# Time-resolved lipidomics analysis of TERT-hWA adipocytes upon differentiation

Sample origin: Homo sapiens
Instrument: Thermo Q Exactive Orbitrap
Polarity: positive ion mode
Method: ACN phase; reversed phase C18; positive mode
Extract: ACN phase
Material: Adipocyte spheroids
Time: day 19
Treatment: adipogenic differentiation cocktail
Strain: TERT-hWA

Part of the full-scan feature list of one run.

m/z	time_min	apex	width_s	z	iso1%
496.827	8.97	2.9e4	16	-	-
431.239	9.02	3.6e4	40	-	-
292.864	9.02	3.4e4	51	-	-
311.184	9.02	3.0e4	46	-	-
272.945	9.02	2.5e4	13	-	-
499.290	9.06	4.9e4	16	-	-
322.295	9.06	3.2e4	27	-	-
886.770	9.06	3.0e4	11	-	-
366.264	9.06	3.0e4	48	-	-
309.284	9.06	2.8e4	32	-	-
280.212	9.06	2.7e4	29	-	-
880.592	9.10	1.6e5	16	1	51
949.501	9.10	7.3e4	13	-	-
793.541	9.10	4.8e4	11	-	-
285.131	9.10	4.8e4	267	-	-
803.543	9.10	4.2e4	64	-	-
715.512	9.10	3.9e4	13	-	-
283.190	9.10	3.3e4	61	-	-
332.244	9.10	3.3e4	59	-	-
881.514	9.15	1.8e5	16	1	50
327.178	9.15	3.5e4	213	-	-
560.424	9.15	3.4e4	11	-	-
820.778	9.15	2.9e4	24	-	-
364.306	9.15	2.7e4	16	-	-
924.271	9.19	1.9e5	11	1	88
299.147	9.19	4.8e4	270	-	-
312.326	9.19	2.8e4	29	-	-
554.196	9.19	2.8e4	37	-	-
365.346	9.19	2.5e4	19	-	-
904.592	9.24	1.2e5	13	1	53
745.558	9.24	5.8e4	27	-	-
329.157	9.24	5.5e4	229	-	-
251.164	9.24	4.3e4	240	-	-
468.816	9.24	3.2e4	48	-	-
284.222	9.24	2.9e4	19	-	-
536.804	9.24	2.5e4	19	-	-
479.395	9.28	3.1e4	35	-	-
427.847	9.28	3.0e4	30	-	-
688.525	9.33	5.5e4	53	-	-
339.142	9.33	4.2e4	184	-	-
709.826	9.33	3.9e4	51	-	-
279.180	9.33	3.4e4	29	-	-
484.801	9.33	3.1e4	27	-	-
340.212	9.33	2.8e4	21	-	-
766.561	9.37	7.4e4	16	-	-
641.838	9.37	5.5e4	235	-	-
533.419	9.37	5.4e4	11	-	-
348.990	9.37	4.8e4	216	-	-
349.060	9.37	4.3e4	205	-	-
719.571	9.37	3.8e4	11	-	-
283.116	9.37	3.3e4	99	-	-
281.136	9.37	3.1e4	43	-	-
372.882	9.37	2.9e4	43	-	-
886.770	9.37	2.9e4	24	-	-
844.795	9.37	2.8e4	24	-	-
554.479	9.41	1.5e5	11	-	-
646.482	9.41	1.0e5	19	-	-
672.497	9.41	9.3e4	27	1	39
301.901	9.41	4.4e4	56	3	75
391.108	9.41	4.2e4	211	-	-
310.223	9.41	3.8e4	364	-	-
538.800	9.41	3.4e4	27	-	-
399.250	9.41	3.0e4	35	-	-
428.839	9.41	3.0e4	30	-	-
367.173	9.41	2.7e4	32	-	-
784.511	9.46	1.4e5	19	1	47
832.586	9.46	1.3e5	24	1	52
572.489	9.46	1.1e5	16	-	-
565.388	9.46	7.5e4	16	-	-
806.493	9.46	7.4e4	16	-	-
760.202	9.46	7.4e4	13	1	62
714.544	9.46	6.0e4	30	-	-
896.798	9.46	5.9e4	235	-	-
776.808	9.46	4.1e4	53	-	-
400.234	9.46	3.6e4	69	-	-
383.222	9.51	1.7e5	11	-	-
592.458	9.51	1.3e5	11	-	-
757.445	9.51	1.3e5	11	-	-
780.520	9.51	9.1e4	11	-	-
297.185	9.51	6.9e4	11	-	-
647.423	9.51	6.6e4	11	-	-
666.604	9.51	4.4e4	16	-	-
818.782	9.51	4.1e4	56	-	-
325.163	9.51	4.0e4	189	-	-
269.175	9.51	4.0e4	345	-	-
326.254	9.51	3.7e4	53	-	-
402.825	9.51	3.7e4	48	-	-
719.855	9.51	3.7e4	46	-	-
319.224	9.51	3.6e4	46	-	-
352.103	9.51	3.4e4	54	-	-
385.154	9.51	3.4e4	48	-	-
803.544	9.51	3.2e4	14	-	-
974.816	9.51	3.0e4	24	-	-
317.886	9.51	2.9e4	24	-	-
838.839	9.55	8.2e4	70	-	-
640.588	9.55	6.3e4	21	-	-
350.987	9.55	4.3e4	221	-	-
762.821	9.55	3.9e4	53	-	-
313.236	9.55	3.8e4	109	-	-
320.243	9.55	3.1e4	30	-	-
265.143	9.55	2.9e4	27	-	-
377.327	9.55	2.8e4	48	-	-
690.542	9.59	6.1e4	32	-	-
409.272	9.59	4.3e4	59	-	-
964.786	9.59	3.8e4	46	-	-
283.226	9.59	3.2e4	53	-	-
257.137	9.59	3.1e4	38	-	-
702.864	9.64	1.8e5	243	-	-
692.836	9.64	1.5e5	297	-	-
760.823	9.64	1.2e5	246	-	-
828.811	9.64	8.4e4	286	-	-
906.827	9.64	5.9e4	157	-	-
752.791	9.64	4.0e4	51	-	-
777.813	9.64	3.2e4	56	-	-
583.880	9.68	6.9e4	254	-	-
446.888	9.68	6.0e4	308	-	-
327.142	9.68	4.8e4	262	-	-
399.178	9.68	4.4e4	224	-	-
360.851	9.68	3.8e4	27	-	-
253.142	9.68	3.6e4	141	-	-
265.180	9.68	3.3e4	59	-	-
264.929	9.73	6.3e4	310	-	-
267.121	9.73	5.8e4	221	-	-
462.147	9.77	4.9e4	24	-	-
288.956	9.77	4.1e4	165	-	-
286.274	9.77	3.7e4	251	-	-
319.284	9.77	3.5e4	33	-	-
714.507	9.82	1.1e5	16	-	-
758.640	9.82	7.2e4	27	-	-
260.150	9.82	4.3e4	248	-	-
781.642	9.82	3.5e4	16	-	-
722.511	9.86	1.8e5	14	1	45
747.094	9.86	1.6e5	11	-	-
896.605	9.86	1.4e5	16	1	47
834.601	9.86	1.3e5	24	1	62
793.544	9.86	1.2e5	27	1	51
874.486	9.86	1.0e5	22	-	-
948.468	9.86	1.0e5	22	-	-
796.523	9.86	9.9e4	19	-	-
746.592	9.86	9.0e4	22	-	-
759.088	9.86	7.1e4	14	-	-
825.569	9.86	7.0e4	22	-	-
777.609	9.86	5.2e4	11	-	-
295.227	9.86	4.8e4	286	-	-
740.043	9.91	1.9e5	22	2	73
880.482	9.91	1.2e5	27	-	-
852.503	9.91	9.5e4	22	-	-
759.627	9.91	8.5e4	19	-	-
729.054	9.91	7.3e4	11	2	88
1123.855	9.91	6.7e4	16	-	-
728.700	9.91	6.4e4	25	-	-
330.170	9.91	5.6e4	22	-	-
360.238	9.91	4.3e4	300	-	-
732.447	9.95	1.7e5	22	1	39
1120.309	9.95	1.6e5	14	2	79
838.494	9.95	1.3e5	22	-	-
1026.484	9.95	1.3e5	25	-	-
823.025	9.95	8.1e4	19	-	-
742.029	9.95	7.6e4	16	-	-
1155.304	9.95	6.1e4	11	-	-
1094.471	9.95	5.8e4	27	-	-
891.011	9.95	5.6e4	19	-	-
517.427	9.95	5.3e4	33	-	-
258.170	9.95	4.8e4	324	-	-
300.181	9.95	4.8e4	389	-	-
259.205	9.95	4.4e4	22	-	-
278.269	9.95	4.1e4	248	-	-
729.593	10.00	1.2e5	27	1	54
830.565	10.00	1.2e5	27	1	54
828.472	10.00	8.3e4	27	-	-
896.462	10.00	7.8e4	19	-	-
872.537	10.00	6.6e4	14	-	-
331.223	10.00	6.6e4	84	-	-
1016.456	10.00	5.6e4	30	-	-
422.384	10.00	5.2e4	35	-	-
278.132	10.00	4.7e4	22	-	-
541.451	10.00	4.4e4	192	-	-
294.264	10.00	3.6e4	52	-	-
760.485	10.05	1.8e5	14	-	-
660.497	10.05	9.3e4	30	1	54
881.482	10.05	7.7e4	19	-	-
792.549	10.05	6.8e4	16	-	-
664.493	10.05	5.4e4	19	-	-
400.233	10.05	4.9e4	52	-	-
316.212	10.05	4.9e4	453	-	-
744.504	10.09	1.7e5	11	2	91
778.497	10.09	1.2e5	11	-	-
938.432	10.09	1.1e5	16	-	-
784.485	10.09	1.0e5	14	1	53
549.488	10.09	1.0e5	14	-	-
792.426	10.09	1.0e5	14	-	-
734.011	10.09	9.2e4	11	-	-
860.417	10.09	6.5e4	11	-	-
1006.419	10.09	6.3e4	16	-	-
402.358	10.09	4.9e4	30	-	-
300.254	10.09	4.2e4	27	-	-
722.557	10.14	1.4e5	11	-	-
906.605	10.14	1.1e5	11	-	-
700.571	10.14	8.3e4	11	-	-
686.556	10.14	5.8e4	65	-	-
269.175	10.14	4.8e4	38	-	-
998.289	10.18	1.4e5	8	1	92
304.212	10.18	4.8e4	719	-	-
546.343	10.18	4.5e4	49	-	-
283.152	10.18	4.2e4	36	-	-
404.264	10.18	3.9e4	22	-	-
330.264	10.18	3.6e4	30	-	-
450.358	10.23	6.2e4	30	-	-
480.354	10.23	5.7e4	27	-	-
293.173	10.23	4.7e4	25	-	-
360.311	10.23	4.0e4	30	-	-
369.888	10.27	6.0e4	14	-	-
505.863	10.27	5.7e4	22	-	-
573.850	10.27	5.6e4	11	-	-
494.829	10.27	5.4e4	14	-	-
480.841	10.27	5.4e4	16	-	-
274.881	10.27	4.1e4	19	-	-
377.326	10.27	4.0e4	22	-	-
276.217	10.27	4.0e4	14	-	-
385.184	10.27	3.9e4	14	-	-
327.178	10.27	3.7e4	16	-	-
318.228	10.32	6.1e4	458	-	-
750.794	10.32	5.0e4	16	-	-
828.811	10.32	4.7e4	22	-	-
553.198	10.32	4.7e4	79	-	-
452.337	10.32	4.7e4	35	-	-
450.322	10.32	4.6e4	19	-	-
380.280	10.32	4.3e4	22	-	-
640.833	10.32	4.3e4	13	-	-
276.181	10.32	4.0e4	25	-	-
694.834	10.32	3.6e4	11	-	-
531.441	10.37	7.8e4	41	-	-
299.147	10.37	5.9e4	35	-	-
394.301	10.37	5.0e4	14	-	-
446.888	10.37	4.8e4	27	-	-
896.795	10.37	4.4e4	19	-	-
391.107	10.37	4.2e4	19	-	-
470.421	10.37	4.0e4	19	-	-
685.551	10.41	1.4e5	68	-	-
327.141	10.41	4.7e4	16	-	-
698.516	10.45	8.8e4	14	-	-
912.069	10.45	7.1e4	14	-	-
727.570	10.45	7.0e4	14	-	-
739.228	10.45	5.3e4	19	-	-
341.157	10.45	4.9e4	46	-	-
295.152	10.45	3.6e4	30	-	-
810.088	10.50	1.8e5	16	-	-
842.578	10.50	1.7e5	22	-	-
736.606	10.50	1.7e5	19	1	63
1047.548	10.50	1.7e5	24	1	42
901.544	10.50	1.2e5	24	1	42
764.101	10.50	1.1e5	14	-	-
859.561	10.50	1.0e5	19	-	-
877.576	10.50	9.1e4	14	2	100
1115.535	10.50	8.1e4	19	-	-
705.237	10.50	8.0e4	22	-	-
764.560	10.50	7.6e4	16	-	-
917.525	10.50	5.2e4	14	-	-
281.165	10.50	4.1e4	92	-	-
753.725	10.55	1.5e5	22	-	-
1151.896	10.55	1.3e5	11	2	117
873.568	10.55	1.0e5	19	-	-
895.548	10.55	9.4e4	22	-	-
844.079	10.55	8.5e4	11	-	-
969.530	10.55	8.1e4	22	1	88
1037.520	10.55	6.5e4	19	-	-
772.584	10.59	1.7e5	38	1	68
513.371	10.59	1.5e5	16	-	-
753.483	10.59	9.7e4	16	-	-
490.426	10.59	9.0e4	14	-	-
455.314	10.59	4.0e4	24	-	-
766.536	10.64	1.8e5	16	-	-
492.442	10.64	9.3e4	16	-	-
329.157	10.64	6.6e4	41	-	-
348.990	10.64	5.3e4	38	-	-
769.557	10.64	4.8e4	16	-	-
349.060	10.64	4.8e4	44	-	-
603.440	10.68	1.5e5	11	-	-
774.254	10.68	1.5e5	14	-	-
744.494	10.68	1.3e5	19	-	-
720.554	10.68	1.3e5	44	1	48
775.255	10.68	1.2e5	14	-	-
717.592	10.68	1.0e5	25	-	-
553.423	10.68	7.9e4	33	-	-
300.253	10.68	4.0e4	27	-	-
556.494	10.73	1.4e5	19	-	-
393.289	10.73	8.2e4	46	-	-
812.541	10.73	4.6e4	11	-	-
265.180	10.73	4.0e4	30	-	-
385.235	10.73	4.0e4	52	-	-
786.463	10.77	1.8e5	16	1	48
452.278	10.77	6.8e4	14	-	-
271.153	10.77	4.0e4	30	-	-
745.495	10.82	1.7e5	16	1	54
792.607	10.82	1.5e5	14	1	66
796.527	10.82	1.1e5	11	-	-
854.450	10.82	1.1e5	14	-	-
776.434	10.82	6.2e4	11	-	-
462.147	10.82	6.0e4	132	-	-
1075.714	10.86	1.9e5	14	1	78
708.564	10.86	1.4e5	14	-	-
753.423	10.86	1.4e5	11	1	44
777.568	10.86	1.2e5	11	-	-
767.628	10.86	6.4e4	22	-	-
288.922	10.86	4.7e4	57	-	-
585.450	10.91	1.1e5	22	1	50
489.395	10.91	7.7e4	11	-	-
580.495	10.91	7.2e4	14	-	-
615.488	10.91	4.8e4	105	-	-
283.191	10.91	4.4e4	22	-	-
608.526	10.95	1.0e5	27	-	-
768.589	10.95	8.2e4	59	-	-
668.620	10.95	7.0e4	24	-	-
684.804	10.95	5.2e4	30	-	-
740.557	11.00	9.7e4	35	1	51
274.882	11.00	5.0e4	35	-	-
270.316	11.00	4.5e4	22	-	-
731.579	11.00	4.1e4	24	-	-
269.075	11.00	4.0e4	14	-	-
385.184	11.00	3.9e4	22	-	-
303.290	11.00	3.9e4	16	-	-
613.481	11.04	4.8e4	16	-	-
546.344	11.04	4.0e4	41	-	-
273.139	11.04	3.4e4	22	-	-
562.818	11.09	5.5e4	30	-	-
513.372	11.09	5.4e4	19	-	-
906.828	11.09	5.1e4	27	-	-
694.834	11.09	4.9e4	22	-	-
352.233	11.14	4.4e4	84	-	-
480.354	11.14	4.3e4	24	-	-
377.327	11.14	4.2e4	22	-	-
278.269	11.14	3.9e4	67	-	-
616.817	11.18	5.2e4	30	-	-
322.295	11.18	3.6e4	16	-	-
360.311	11.18	3.5e4	22	-	-
576.557	11.22	6.2e4	19	-	-
414.313	11.22	4.8e4	54	-	-
408.311	11.22	3.8e4	16	-	-
560.472	11.27	1.2e5	16	-	-
730.576	11.27	1.0e5	48	-	-
518.516	11.27	8.6e4	19	-	-
876.569	11.27	7.2e4	24	-	-
455.314	11.27	3.6e4	22	-	-
538.520	11.32	1.8e5	14	-	-
760.679	11.32	1.0e5	27	-	-
624.521	11.32	8.7e4	19	-	-
629.477	11.32	7.9e4	13	-	-
779.082	11.32	7.3e4	21	2	94
760.473	11.32	5.8e4	24	-	-
330.170	11.32	4.4e4	35	-	-
288.922	11.32	3.7e4	51	-	-
766.536	11.36	1.3e5	16	1	56
771.574	11.36	1.0e5	21	2	68
986.530	11.36	1.0e5	29	1	55
1054.519	11.36	5.2e4	24	-	-
336.238	11.36	4.4e4	67	-	-
312.253	11.36	4.4e4	198	-	-
360.238	11.36	4.0e4	45	-	-
840.526	11.41	1.3e5	21	1	59
760.494	11.41	1.1e5	24	-	-
832.584	11.41	8.8e4	19	-	-
867.547	11.41	6.3e4	19	-	-
908.515	11.41	5.8e4	16	-	-
318.228	11.41	5.2e4	407	-	-
541.451	11.41	4.8e4	59	-	-
390.249	11.41	3.8e4	48	-	-
271.153	11.41	3.6e4	21	-	-
452.337	11.41	3.6e4	27	-	-
830.491	11.45	1.8e5	16	1	41
898.478	11.45	1.3e5	16	-	-
858.599	11.45	6.4e4	16	-	-
760.699	11.45	5.7e4	13	-	-
350.218	11.45	5.4e4	463	-	-
286.274	11.45	3.7e4	51	-	-
689.533	11.49	9.5e4	21	-	-
966.468	11.49	6.7e4	11	-	-
824.535	11.49	6.6e4	21	-	-
794.570	11.49	6.3e4	11	1	68
407.284	11.49	5.6e4	51	-	-
692.522	11.49	5.5e4	11	-	-
478.179	11.49	5.1e4	124	-	-
320.244	11.49	4.2e4	59	-	-
448.350	11.49	4.0e4	27	-	-
404.265	11.49	3.8e4	29	-	-
812.519	11.54	9.1e4	13	-	-
276.217	11.54	4.9e4	116	-	-
309.131	11.54	4.4e4	19	-	-
738.624	11.63	7.2e4	11	-	-
384.348	11.63	4.1e4	24	-	-
311.185	11.63	3.8e4	16	-	-
373.070	11.63	3.8e4	27	-	-
753.560	11.67	6.4e4	11	-	-
302.233	11.72	3.5e4	24	-	-
258.207	11.76	3.7e4	35	-	-
726.544	11.81	1.9e5	21	1	48
748.586	11.81	5.5e4	48	-	-
415.186	11.81	4.4e4	206	-	-
303.290	11.85	4.0e4	32	-	-
1096.047	11.89	1.6e5	11	-	-
949.795	11.89	7.6e4	13	-	-
